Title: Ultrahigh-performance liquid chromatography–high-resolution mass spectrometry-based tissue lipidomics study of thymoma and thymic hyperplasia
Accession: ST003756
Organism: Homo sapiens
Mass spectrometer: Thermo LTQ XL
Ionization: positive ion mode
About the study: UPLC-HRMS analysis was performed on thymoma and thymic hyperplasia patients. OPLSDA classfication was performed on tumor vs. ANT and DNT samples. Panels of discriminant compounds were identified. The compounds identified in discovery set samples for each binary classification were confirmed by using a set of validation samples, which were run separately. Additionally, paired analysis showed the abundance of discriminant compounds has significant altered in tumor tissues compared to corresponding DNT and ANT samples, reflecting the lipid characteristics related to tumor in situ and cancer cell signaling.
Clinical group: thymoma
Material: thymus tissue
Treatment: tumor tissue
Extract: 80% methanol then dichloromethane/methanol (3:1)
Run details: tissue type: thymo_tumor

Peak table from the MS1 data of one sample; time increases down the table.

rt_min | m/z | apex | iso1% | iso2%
14.44 | 660.637 | 1.8e4 | - | -
14.44 | 1085.099 | 1.7e4 | 74 | -
14.46 | 868.676 | 1.2e5 | 50 | 12
14.46 | 112.004 | 7.2e4 | - | -
14.46 | 1173.190 | 6.4e4 | 91 | 35
14.46 | 112.115 | 4.0e4 | - | -
14.46 | 924.740 | 3.1e4 | 53 | -
14.46 | 1151.062 | 2.1e4 | 69 | -
14.46 | 632.607 | 2.0e4 | 29 | -
14.47 | 912.704 | 7.7e4 | 57 | 17
14.47 | 564.569 | 4.4e4 | 33 | -
14.47 | 940.734 | 3.7e4 | 81 | 28
14.47 | 896.709 | 2.6e4 | 58 | -
14.47 | 676.621 | 1.9e4 | 52 | -
14.47 | 198.686 | 1.6e4 | - | -
14.49 | 638.662 | 1.7e4 | - | -
14.49 | 672.626 | 1.4e4 | - | -
14.50 | 196.793 | 2.5e4 | - | -
14.50 | 626.569 | 1.6e4 | 48 | -
14.52 | 751.762 | 2.7e4 | 71 | -
14.53 | 650.606 | 8.6e4 | 42 | 6
14.53 | 1060.048 | 6.4e4 | 66 | -
14.53 | 792.667 | 2.2e4 | 65 | -
14.53 | 1068.074 | 1.9e4 | 99 | -
14.55 | 800.614 | 1.4e5 | 34 | 6
14.55 | 902.696 | 3.0e4 | 65 | 16
14.55 | 111.091 | 2.9e4 | - | -
14.55 | 698.252 | 2.6e4 | - | -
14.55 | 855.735 | 1.9e4 | 50 | -
14.55 | 240.264 | 1.7e4 | - | -
14.55 | 832.661 | 1.6e4 | 65 | -
14.56 | 708.612 | 1.0e5 | 41 | 9
14.56 | 680.580 | 8.3e4 | 33 | -
14.56 | 665.664 | 4.0e4 | 41 | -
14.56 | 530.504 | 2.0e4 | 55 | -
14.58 | 620.606 | 6.8e4 | 44 | 23
14.60 | 292.299 | 8.3e4 | 15 | -
14.60 | 734.626 | 4.2e4 | 48 | 12
14.60 | 706.594 | 2.8e4 | 55 | -
14.60 | 573.570 | 2.8e4 | 38 | -
14.60 | 824.612 | 2.0e4 | 42 | -
14.61 | 583.612 | 7.8e4 | 31 | -
14.61 | 523.554 | 3.0e4 | 42 | -
14.61 | 522.595 | 1.8e4 | - | -
14.61 | 196.794 | 1.7e4 | - | -
14.61 | 530.544 | 1.6e4 | - | -
14.61 | 1094.090 | 1.6e4 | - | -
14.63 | 1036.049 | 1.3e5 | 78 | 30
14.63 | 784.664 | 9.5e4 | 49 | 11
14.63 | 1199.205 | 3.6e4 | - | -
14.63 | 530.514 | 2.5e4 | 38 | -
14.63 | 504.531 | 2.1e4 | - | -
14.64 | 718.632 | 5.4e4 | 37 | -
14.64 | 894.691 | 4.9e4 | 56 | 15
14.64 | 876.680 | 2.2e4 | 48 | -
14.64 | 663.675 | 2.1e4 | 47 | -
14.64 | 196.792 | 1.8e4 | - | -
14.66 | 294.315 | 2.5e4 | 19 | -
14.66 | 794.683 | 1.8e4 | - | -
14.66 | 829.808 | 1.7e4 | - | -
14.67 | 1062.065 | 1.3e5 | 66 | -
14.67 | 575.585 | 3.1e4 | 31 | -
14.67 | 1088.079 | 2.3e4 | 70 | -
14.69 | 830.660 | 3.3e4 | 53 | -
14.71 | 648.627 | 4.2e4 | - | -
14.71 | 666.637 | 2.7e4 | 27 | -
14.71 | 836.233 | 2.2e4 | 40 | -
14.71 | 860.267 | 2.1e4 | 59 | 58
14.71 | 530.507 | 2.0e4 | - | -
14.71 | 856.675 | 1.9e4 | 66 | -
14.72 | 532.559 | 1.8e4 | - | -
14.74 | 674.605 | 1.9e4 | 48 | -
14.74 | 846.618 | 1.4e4 | 52 | -
14.75 | 582.559 | 4.7e4 | 40 | -
14.77 | 803.671 | 1.1e5 | 17 | 4
14.77 | 660.627 | 8.3e4 | 34 | 9
14.77 | 608.596 | 4.7e4 | 35 | -
14.77 | 687.674 | 3.4e4 | - | -
14.77 | 532.525 | 2.1e4 | - | -
14.77 | 705.685 | 1.8e4 | 43 | -
14.77 | 648.590 | 1.7e4 | 54 | -
14.78 | 492.512 | 2.4e4 | 34 | -
14.78 | 866.659 | 2.1e4 | 58 | -
14.78 | 709.679 | 1.9e4 | 37 | -
14.78 | 196.796 | 1.8e4 | - | -
14.78 | 616.598 | 1.4e4 | - | -
14.80 | 626.606 | 3.6e4 | 33 | -
14.82 | 598.575 | 1.1e5 | 29 | 3
14.82 | 679.669 | 7.3e4 | 43 | 9
14.82 | 776.650 | 3.6e4 | 45 | 15
14.83 | 584.574 | 2.8e4 | - | -
14.83 | 1050.063 | 2.1e4 | 65 | 26
14.83 | 812.694 | 1.9e4 | - | -
14.85 | 254.284 | 1.4e5 | 9 | -
14.85 | 834.635 | 9.7e4 | 45 | 11
14.85 | 535.554 | 8.3e4 | 32 | -
14.85 | 638.606 | 2.5e4 | 35 | -
14.85 | 619.525 | 2.1e4 | 37 | -
14.85 | 772.654 | 1.7e4 | 43 | -
14.85 | 667.506 | 1.6e4 | 40 | -
14.85 | 826.629 | 1.4e4 | 47 | -
14.86 | 645.540 | 4.7e4 | 38 | 10
14.88 | 680.478 | 3.2e4 | - | -
14.88 | 791.793 | 2.2e4 | 51 | -
14.88 | 544.543 | 2.0e4 | - | -
14.88 | 693.521 | 2.0e4 | - | -
14.88 | 758.603 | 1.6e4 | 37 | -
14.88 | 814.629 | 1.5e4 | 41 | -
14.89 | 656.580 | 6.5e4 | 30 | -
14.89 | 824.694 | 2.0e4 | 47 | -
14.89 | 610.590 | 1.9e4 | 43 | -
14.89 | 808.618 | 1.4e4 | 44 | -
14.91 | 694.632 | 1.1e5 | 37 | 7
14.91 | 684.611 | 6.8e4 | 34 | 6
14.91 | 429.404 | 6.7e4 | - | -
14.93 | 677.690 | 4.1e4 | 42 | 8
14.93 | 788.614 | 3.1e4 | 47 | -
14.93 | 580.601 | 2.3e4 | 29 | -
14.94 | 708.509 | 5.5e4 | 36 | 10
14.94 | 692.617 | 5.1e4 | 43 | -
14.94 | 963.772 | 2.5e4 | 53 | 25
14.94 | 935.741 | 2.4e4 | 64 | 26
14.94 | 720.647 | 1.7e4 | 35 | -
14.96 | 177.033 | 1.3e5 | - | -
14.96 | 798.680 | 8.3e4 | 39 | 9
14.96 | 651.674 | 3.1e4 | 49 | -
14.98 | 546.559 | 2.1e4 | 26 | -
14.99 | 870.693 | 1.4e5 | 42 | 10
14.99 | 920.706 | 3.1e4 | 47 | -
14.99 | 649.655 | 2.9e4 | - | -
14.99 | 631.615 | 2.6e4 | 48 | -
15.01 | 849.835 | 2.2e4 | 56 | -
15.02 | 841.713 | 8.9e4 | 44 | 10
15.02 | 577.601 | 8.4e4 | 31 | -
15.02 | 649.598 | 1.8e4 | - | -
15.02 | 818.660 | 1.4e4 | 49 | -
15.04 | 670.608 | 9.8e4 | 34 | 7
15.04 | 772.271 | 8.8e4 | 60 | 36
15.04 | 586.590 | 8.6e4 | 30 | 6
15.04 | 534.559 | 2.5e4 | - | -
15.04 | 894.690 | 1.7e4 | 74 | -
15.04 | 603.617 | 1.5e4 | 40 | -
15.06 | 718.589 | 2.6e4 | 45 | -
15.06 | 721.715 | 2.4e4 | 50 | -
15.07 | 674.642 | 5.4e4 | 44 | 11
15.07 | 1154.147 | 2.8e4 | 78 | 47
15.07 | 896.707 | 2.5e4 | 76 | -
15.07 | 675.673 | 1.6e4 | 36 | -
15.09 | 1180.162 | 6.0e4 | 87 | 29
15.09 | 667.668 | 3.5e4 | 51 | -
15.10 | 710.627 | 1.1e5 | 32 | 7
15.10 | 682.596 | 8.4e4 | 41 | -
15.10 | 736.642 | 6.7e4 | 39 | 9
15.10 | 708.611 | 5.5e4 | 43 | -
15.10 | 831.824 | 3.6e4 | 54 | -
15.10 | 779.793 | 2.2e4 | 47 | -
15.10 | 734.626 | 1.7e4 | 57 | -
15.10 | 866.695 | 1.4e4 | 51 | -
15.10 | 1013.051 | 1.4e4 | - | -
15.12 | 828.690 | 3.0e4 | - | -
15.13 | 533.521 | 1.8e4 | - | -
15.13 | 762.658 | 1.7e4 | 57 | -
15.13 | 640.668 | 1.6e4 | - | -
15.15 | 294.315 | 8.5e4 | 15 | -
15.15 | 532.564 | 5.7e4 | 42 | -
15.15 | 532.510 | 2.6e4 | 36 | -
15.15 | 828.644 | 1.7e4 | 45 | -
15.16 | 1090.096 | 1.1e5 | 70 | -
15.16 | 575.585 | 1.0e5 | 30 | -
15.16 | 118.233 | 7.8e4 | - | -
15.16 | 118.345 | 5.7e4 | - | -
15.16 | 592.601 | 5.1e4 | 38 | -
15.16 | 533.534 | 2.8e4 | - | -
15.16 | 196.790 | 2.0e4 | - | -
15.18 | 1141.163 | 1.8e4 | 80 | 38
15.18 | 198.688 | 1.5e4 | - | -
15.19 | 637.679 | 2.0e4 | 51 | 34
15.19 | 693.719 | 1.8e4 | 49 | -
15.19 | 922.722 | 1.8e4 | 51 | -
15.19 | 533.570 | 1.6e4 | - | -
15.19 | 676.620 | 1.5e4 | 49 | -
15.21 | 906.256 | 1.1e5 | - | -
15.21 | 907.257 | 1.0e5 | 59 | 37
15.21 | 532.557 | 5.6e4 | - | -
15.21 | 1124.137 | 3.6e4 | 71 | 37
15.21 | 802.628 | 3.4e4 | 56 | -
15.21 | 614.581 | 1.7e4 | 39 | -
15.21 | 660.637 | 1.6e4 | 50 | -
15.21 | 1116.109 | 1.5e4 | 107 | -
15.23 | 532.600 | 1.5e4 | - | -
15.24 | 584.574 | 9.6e4 | 28 | -
15.24 | 812.695 | 8.0e4 | 43 | -
15.26 | 650.642 | 1.1e5 | 44 | 6
15.26 | 1092.111 | 8.5e4 | 63 | 20
15.26 | 620.631 | 1.9e4 | - | -
15.27 | 577.601 | 1.3e5 | 26 | 5
15.27 | 603.616 | 1.9e4 | 51 | -
15.27 | 322.346 | 1.8e4 | - | -
15.30 | 662.643 | 8.5e4 | 30 | 7
15.30 | 145.169 | 6.5e4 | - | -
15.30 | 596.595 | 2.7e4 | - | -
15.30 | 535.561 | 2.7e4 | - | -
15.32 | 906.729 | 1.0e5 | 48 | 12
15.32 | 689.690 | 5.8e4 | 39 | -
15.32 | 610.590 | 4.7e4 | 38 | -
15.32 | 715.705 | 3.4e4 | 42 | -
15.32 | 605.632 | 2.3e4 | 44 | -
15.32 | 1029.796 | 1.6e4 | 66 | -
15.34 | 856.714 | 1.2e5 | 51 | 11
15.35 | 1003.780 | 2.5e4 | 52 | -
15.35 | 932.788 | 1.9e4 | 51 | -
15.35 | 934.804 | 1.4e4 | - | -
15.37 | 612.606 | 4.1e4 | 31 | 8
15.37 | 681.684 | 3.4e4 | 29 | -
15.37 | 804.680 | 2.0e4 | 36 | 22
15.39 | 624.626 | 2.2e4 | - | -
15.40 | 724.526 | 1.5e5 | 36 | 6
15.40 | 546.559 | 9.4e4 | 31 | 4
15.40 | 668.617 | 4.9e4 | 39 | -
15.40 | 1005.797 | 4.0e4 | - | -
15.40 | 914.777 | 3.4e4 | 72 | -
15.40 | 694.632 | 3.1e4 | 42 | -
15.40 | 502.291 | 2.7e4 | - | -
15.40 | 254.284 | 2.2e4 | - | -
15.40 | 520.543 | 1.9e4 | - | -
15.40 | 943.812 | 1.9e4 | 35 | -
15.40 | 912.761 | 1.5e4 | 56 | -
15.42 | 670.633 | 1.2e5 | 31 | 6
15.42 | 750.541 | 3.9e4 | 44 | -
15.42 | 760.642 | 1.9e4 | 46 | -
15.42 | 940.793 | 1.9e4 | 61 | -
15.42 | 563.585 | 1.6e4 | 25 | -
15.42 | 696.648 | 1.6e4 | 48 | -
15.42 | 647.556 | 1.6e4 | 41 | -
15.45 | 712.643 | 1.3e5 | 33 | 6
15.45 | 684.612 | 1.0e5 | 35 | 5
15.45 | 679.706 | 3.5e4 | 44 | -
15.45 | 250.956 | 3.3e4 | - | -
15.49 | 436.341 | 6.8e4 | - | -
15.49 | 812.653 | 6.0e4 | 53 | 13
15.49 | 840.684 | 5.7e4 | 52 | 12
15.49 | 872.707 | 3.2e4 | 46 | 18
15.49 | 898.722 | 2.2e4 | 43 | -
15.50 | 874.321 | 1.7e4 | - | -
15.50 | 875.321 | 1.6e4 | 70 | 30
15.52 | 738.659 | 1.3e5 | 35 | 8
15.52 | 908.743 | 1.8e4 | 64 | 29
15.52 | 1047.842 | 1.8e4 | 65 | -
15.54 | 710.628 | 1.1e5 | 40 | 4
15.54 | 651.674 | 6.1e4 | 33 | -
15.55 | 833.841 | 6.2e4 | 59 | 11
15.55 | 677.689 | 2.7e4 | 48 | -
15.55 | 605.632 | 1.8e4 | 41 | -
15.57 | 588.606 | 1.5e5 | 32 | 6
15.57 | 614.621 | 5.7e4 | - | -
15.57 | 790.689 | 4.8e4 | - | -
15.57 | 882.728 | 3.6e4 | 55 | -
15.57 | 676.658 | 2.3e4 | 51 | -
15.59 | 762.658 | 7.0e4 | 45 | -
15.59 | 980.274 | 3.4e4 | 87 | 58
15.59 | 744.650 | 2.1e4 | 38 | -
15.60 | 695.699 | 1.5e4 | 40 | -
15.62 | 294.279 | 8.4e4 | 12 | -
15.62 | 725.690 | 7.0e4 | 49 | 11
15.62 | 788.674 | 6.1e4 | 53 | -
15.62 | 680.632 | 5.0e4 | 46 | 9
15.62 | 816.705 | 4.6e4 | 51 | 14
15.62 | 699.593 | 3.0e4 | 38 | -
15.62 | 791.692 | 2.3e4 | - | -
15.62 | 1023.843 | 2.1e4 | 62 | 24
15.62 | 889.765 | 1.9e4 | - | -
15.62 | 1028.785 | 1.5e4 | - | -
15.64 | 1031.813 | 9.2e4 | 61 | 19
15.64 | 603.617 | 6.9e4 | 40 | -
15.64 | 266.284 | 6.3e4 | 11 | -
15.64 | 502.291 | 3.6e4 | 27 | -
15.64 | 1146.158 | 1.9e4 | 82 | 38
15.64 | 294.315 | 1.7e4 | - | -
15.64 | 1054.800 | 1.6e4 | 54 | 30
15.64 | 976.770 | 1.5e4 | 58 | 20
15.65 | 639.675 | 1.4e5 | 33 | 6
15.65 | 132.101 | 1.2e5 | - | -
15.65 | 551.586 | 8.1e4 | 34 | 4
15.65 | 322.346 | 7.1e4 | 14 | -
15.65 | 1120.143 | 4.9e4 | 88 | 38
15.65 | 1094.127 | 3.6e4 | 50 | 30
15.65 | 693.722 | 1.7e4 | 58 | -
15.65 | 1057.825 | 1.5e4 | 63 | -
15.65 | 620.631 | 1.4e4 | 38 | -
15.67 | 560.553 | 1.5e4 | 45 | -
15.68 | 717.721 | 4.4e4 | 43 | 8
15.68 | 296.331 | 2.9e4 | 17 | -
15.68 | 1049.859 | 1.7e4 | 53 | -
15.70 | 612.606 | 1.2e5 | 28 | -
15.70 | 103.111 | 8.9e4 | - | -
15.70 | 814.689 | 7.8e4 | 44 | -
15.70 | 842.721 | 5.5e4 | 48 | 12
15.73 | 1059.807 | 2.1e4 | 68 | -
15.73 | 104.070 | 2.0e4 | - | -
15.73 | 724.642 | 1.6e4 | 38 | -
15.75 | 916.794 | 6.7e4 | 58 | -
15.75 | 944.824 | 3.4e4 | 56 | -
15.75 | 605.632 | 3.4e4 | 29 | -
15.75 | 942.808 | 3.2e4 | - | -
15.75 | 888.762 | 3.1e4 | - | -
15.75 | 891.781 | 2.7e4 | - | -
15.77 | 614.621 | 1.1e5 | 31 | 6
15.77 | 171.149 | 4.1e4 | - | -
15.77 | 778.689 | 3.0e4 | 41 | 11
15.77 | 350.377 | 2.1e4 | 19 | -
15.78 | 1008.814 | 1.4e4 | - | -
15.80 | 752.557 | 8.3e4 | 35 | 6
15.80 | 750.658 | 2.3e4 | - | -
15.80 | 868.736 | 2.1e4 | 57 | -
15.80 | 130.158 | 2.1e4 | - | -
15.80 | 1035.806 | 2.0e4 | 71 | 19
15.80 | 437.343 | 1.5e4 | - | -
15.82 | 840.704 | 2.3e4 | 54 | -
15.83 | 781.752 | 5.5e4 | 52 | 12
15.83 | 866.720 | 3.1e4 | 55 | -
15.83 | 858.728 | 1.8e4 | 48 | -
15.83 | 137.045 | 1.5e4 | - | -
15.85 | 892.737 | 1.4e5 | 49 | -
15.85 | 920.768 | 1.1e5 | 48 | 15
15.85 | 116.143 | 5.5e4 | - | -
15.85 | 807.767 | 2.5e4 | 52 | 15
15.85 | 574.590 | 2.0e4 | 31 | -
15.87 | 826.809 | 2.6e4 | 53 | 14
15.87 | 948.339 | 2.3e4 | 91 | 70
15.87 | 942.750 | 1.6e4 | 67 | -
15.90 | 920.824 | 3.2e4 | 51 | 19
15.90 | 1075.873 | 1.7e4 | 65 | -
15.92 | 890.778 | 4.6e4 | - | -
15.92 | 946.840 | 2.1e4 | 55 | -
15.93 | 892.793 | 3.5e4 | 57 | -
15.93 | 1025.860 | 1.8e4 | 62 | 22
15.93 | 117.138 | 1.6e4 | - | -
15.93 | 1028.799 | 1.5e4 | 68 | 38
15.95 | 918.809 | 6.9e4 | 49 | -
15.95 | 324.216 | 5.4e4 | - | -
15.97 | 1059.842 | 2.4e4 | 61 | -
15.98 | 978.784 | 1.9e4 | 63 | -
15.98 | 1051.874 | 1.7e4 | 73 | -
16.00 | 1033.829 | 1.4e5 | 51 | 13
16.00 | 821.660 | 1.6e4 | 44 | -
16.02 | 896.709 | 2.3e4 | 50 | -
16.03 | 918.751 | 5.6e4 | 56 | 11
16.03 | 1004.800 | 2.7e4 | 76 | 30
16.03 | 802.810 | 1.8e4 | - | -
16.05 | 118.086 | 1.2e5 | - | -
16.05 | 1061.823 | 7.4e4 | 66 | 22
16.05 | 803.813 | 1.5e4 | 28 | -
16.05 | 967.816 | 1.4e4 | 45 | -
16.07 | 268.300 | 1.1e5 | 12 | -
16.07 | 719.737 | 5.9e4 | 49 | 6
16.07 | 350.377 | 4.8e4 | 18 | -
16.07 | 631.648 | 2.5e4 | 41 | -
16.07 | 1030.815 | 1.7e4 | 61 | -
16.08 | 605.633 | 8.4e4 | 35 | 6
16.10 | 897.771 | 9.2e4 | 24 | 6
16.10 | 757.753 | 7.1e4 | 40 | 12
16.10 | 562.590 | 2.7e4 | 37 | -
16.12 | 829.830 | 1.0e5 | 23 | -
16.12 | 1037.821 | 3.6e4 | 63 | 20
16.12 | 726.658 | 2.0e4 | 37 | -
16.13 | 100.974 | 7.9e4 | - | -
16.13 | 752.674 | 5.3e4 | 49 | 7
16.13 | 101.085 | 4.8e4 | - | -
16.13 | 885.669 | 2.4e4 | 67 | 26
16.13 | 863.688 | 2.3e4 | 82 | -
16.13 | 196.794 | 1.5e4 | - | -
16.15 | 899.705 | 3.0e4 | 65 | 26
16.15 | 102.645 | 2.7e4 | - | -
16.15 | 915.679 | 1.8e4 | 44 | 20
16.16 | 994.328 | 1.4e5 | 87 | 75
16.16 | 972.798 | 4.9e4 | 58 | 15
16.16 | 102.533 | 4.6e4 | - | -
16.16 | 1023.358 | 2.3e4 | 59 | 31
16.16 | 1022.356 | 2.1e4 | - | -
16.18 | 854.842 | 6.9e4 | 58 | 29
16.18 | 1063.837 | 2.8e4 | 80 | 25
16.20 | 778.690 | 8.8e4 | 43 | -
16.20 | 835.799 | 2.9e4 | 65 | 20
16.20 | 221.060 | 2.3e4 | - | -
16.21 | 806.721 | 5.2e4 | 61 | 15
16.21 | 830.720 | 2.3e4 | 62 | -
16.21 | 802.761 | 1.5e4 | 57 | -
16.25 | 804.706 | 4.6e4 | 46 | -
16.25 | 832.736 | 3.2e4 | 57 | -
16.25 | 857.815 | 2.5e4 | 58 | -
16.25 | 884.768 | 1.7e4 | 59 | -
16.26 | 882.751 | 2.9e4 | 55 | -
16.26 | 910.781 | 1.4e4 | 65 | -
16.28 | 174.160 | 1.1e5 | - | -
16.28 | 948.799 | 1.1e5 | 50 | -
16.28 | 974.814 | 3.2e4 | 67 | -
16.28 | 856.736 | 3.1e4 | 57 | -
16.28 | 1061.858 | 1.6e4 | 91 | -
16.30 | 797.783 | 1.6e4 | 54 | -
16.33 | 823.676 | 2.6e4 | 46 | -
